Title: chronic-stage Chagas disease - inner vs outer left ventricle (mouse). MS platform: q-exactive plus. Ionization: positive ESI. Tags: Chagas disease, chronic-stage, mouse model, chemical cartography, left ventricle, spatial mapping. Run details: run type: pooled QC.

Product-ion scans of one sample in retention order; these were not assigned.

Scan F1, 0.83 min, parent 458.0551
231.0054 (11), 246.9795 (23), 247.9831 (23), 248.9771 (59), 249.9802 (54), 417.0265 (6), 435.0383 (100), 453.0496 (32)

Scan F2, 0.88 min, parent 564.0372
169.9856 (100), 231.0057 (80), 378.0019 (61), 439.0222 (41)

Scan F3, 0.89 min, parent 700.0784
60.0563 (95), 231.0058 (10), 246.9797 (49), 284.0458 (10), 454.9963 (100)

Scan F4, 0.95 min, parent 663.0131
231.0057 (47), 246.9796 (94), 262.9534 (3), 439.0223 (34), 454.9962 (100)

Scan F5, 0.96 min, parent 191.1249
60.0563 (20), 90.0553 (28), 105.9632 (10), 132.0767 (100)

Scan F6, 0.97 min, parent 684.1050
60.0563 (76), 231.0057 (91), 439.0222 (100)

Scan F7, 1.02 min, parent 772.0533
169.9855 (77), 231.0057 (100), 378.0016 (40), 439.0222 (62), 454.9954 (4), 586.0186 (23)

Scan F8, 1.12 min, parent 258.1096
60.0814 (8), 86.0968 (17), 104.1072 (100), 124.9998 (20), 184.0732 (10), 258.1092 (26)

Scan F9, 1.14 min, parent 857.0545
231.0058 (100), 232.0088 (14), 233.0009 (21), 439.0224 (56), 440.0255 (19), 441.0202 (46), 647.0390 (3), 649.0385 (10)

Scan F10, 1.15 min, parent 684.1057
60.0563 (72), 136.0615 (4), 231.0057 (92), 439.0224 (100)

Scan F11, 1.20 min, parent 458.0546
231.0065 (4), 246.9801 (19), 247.9825 (23), 248.9769 (42), 249.9802 (45), 417.0275 (3), 435.0382 (100), 453.0494 (35)

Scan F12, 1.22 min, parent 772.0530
169.9856 (77), 231.0057 (100), 378.0021 (35), 439.0224 (52), 586.0189 (21)

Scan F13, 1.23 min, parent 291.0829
105.0701 (10), 121.0648 (17), 159.0275 (50), 179.0548 (9), 181.0707 (6), 197.0656 (8), 199.0810 (6), 227.0213 (5), 245.0322 (35), 250.0372 (3), 259.1146 (3), 263.0427 (100), 268.0481 (69), 286.0586 (90), 291.0858 (25)

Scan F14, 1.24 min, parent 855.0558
231.0057 (100), 439.0222 (81), 647.0386 (10)

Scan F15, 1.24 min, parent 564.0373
169.9855 (100), 231.0057 (76), 378.0020 (63), 439.0223 (41)

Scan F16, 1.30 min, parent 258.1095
60.0814 (7), 86.0967 (17), 104.1071 (100), 124.9997 (22), 184.0728 (11), 258.1092 (25)

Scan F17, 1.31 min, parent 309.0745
105.0701 (9), 121.0646 (10), 123.9640 (8), 130.0502 (3), 181.0704 (3), 227.0213 (3), 245.0321 (26), 250.0366 (4), 263.0426 (79), 268.0483 (66), 281.0178 (3), 285.9919 (15), 286.0587 (100), 286.0905 (3), 291.0654 (3), 304.0690 (4)

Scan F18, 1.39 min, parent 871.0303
231.0056 (51), 246.9795 (56), 439.0222 (37), 454.9961 (100), 647.0386 (5), 663.0115 (8)

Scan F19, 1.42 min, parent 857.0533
231.0057 (100), 232.0088 (15), 233.0007 (21), 439.0222 (53), 440.0255 (18), 441.0204 (46), 647.0373 (3), 649.0370 (9)

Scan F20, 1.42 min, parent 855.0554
231.0056 (100), 439.0222 (84), 647.0386 (10)

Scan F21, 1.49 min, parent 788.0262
169.9856 (41), 185.9596 (56), 231.0058 (49), 246.9796 (60), 377.9998 (15), 393.9752 (55), 394.0217 (3), 439.0229 (20), 454.9962 (100), 601.9918 (22)

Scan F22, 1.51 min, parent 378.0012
169.9855 (100), 231.0057 (27), 378.0020 (10)

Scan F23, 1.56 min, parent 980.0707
169.9855 (43), 231.0057 (100), 378.0015 (17), 439.0223 (44), 586.0192 (35), 647.0383 (15), 794.0355 (11)

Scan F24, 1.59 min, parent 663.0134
231.0057 (49), 246.9795 (88), 439.0220 (33), 454.9961 (100)

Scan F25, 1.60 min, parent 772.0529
169.9855 (78), 231.0057 (100), 378.0018 (39), 439.0222 (58), 586.0186 (22)

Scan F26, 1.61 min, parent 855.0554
231.0057 (100), 439.0223 (84), 647.0389 (11)

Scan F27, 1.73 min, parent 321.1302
298.0023 (8), 303.1406 (100), 321.1294 (89)

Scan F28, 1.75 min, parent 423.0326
62.9824 (5), 103.0133 (8), 132.9871 (39), 147.0028 (3), 231.0057 (53), 236.9976 (100)

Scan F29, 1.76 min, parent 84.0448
56.0502 (23), 72.0284 (1), 84.0448 (100)

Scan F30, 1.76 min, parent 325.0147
91.0544 (3), 105.0700 (27), 121.0647 (4), 154.9992 (3), 166.9998 (4), 170.9956 (4), 179.0002 (17), 181.0154 (77), 182.9950 (13), 194.9941 (8), 197.0103 (12), 199.0260 (14), 204.0309 (19), 222.0417 (24), 260.9722 (4), 278.9794 (11), 283.9865 (8), 301.9981 (100), 320.0097 (27)

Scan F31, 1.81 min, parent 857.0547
231.0057 (100), 232.0090 (14), 233.0009 (22), 439.0221 (55), 440.0254 (16), 441.0203 (44), 647.0381 (4), 649.0367 (9)

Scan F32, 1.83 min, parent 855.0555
231.0057 (100), 439.0223 (81), 647.0391 (10)

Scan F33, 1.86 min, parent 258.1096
60.0814 (8), 71.0734 (3), 86.0968 (17), 104.1072 (100), 124.9998 (21), 184.0732 (10), 258.1096 (25)

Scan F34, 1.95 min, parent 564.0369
169.9856 (100), 231.0057 (83), 378.0020 (60), 439.0223 (44)

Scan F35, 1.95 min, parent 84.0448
56.0502 (21), 72.0284 (1), 84.0448 (100)

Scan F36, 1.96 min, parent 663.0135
231.0056 (46), 246.9795 (88), 439.0222 (33), 454.9960 (100)

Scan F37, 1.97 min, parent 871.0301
231.0056 (52), 246.9794 (56), 439.0220 (38), 454.9958 (100), 647.0391 (5), 663.0121 (9)

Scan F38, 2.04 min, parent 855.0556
231.0056 (100), 439.0221 (82), 647.0383 (12)

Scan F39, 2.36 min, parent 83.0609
53.0393 (5), 55.0185 (6), 55.0549 (100), 83.0608 (42)

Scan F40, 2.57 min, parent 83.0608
55.0550 (14), 56.0502 (18), 83.0608 (100)
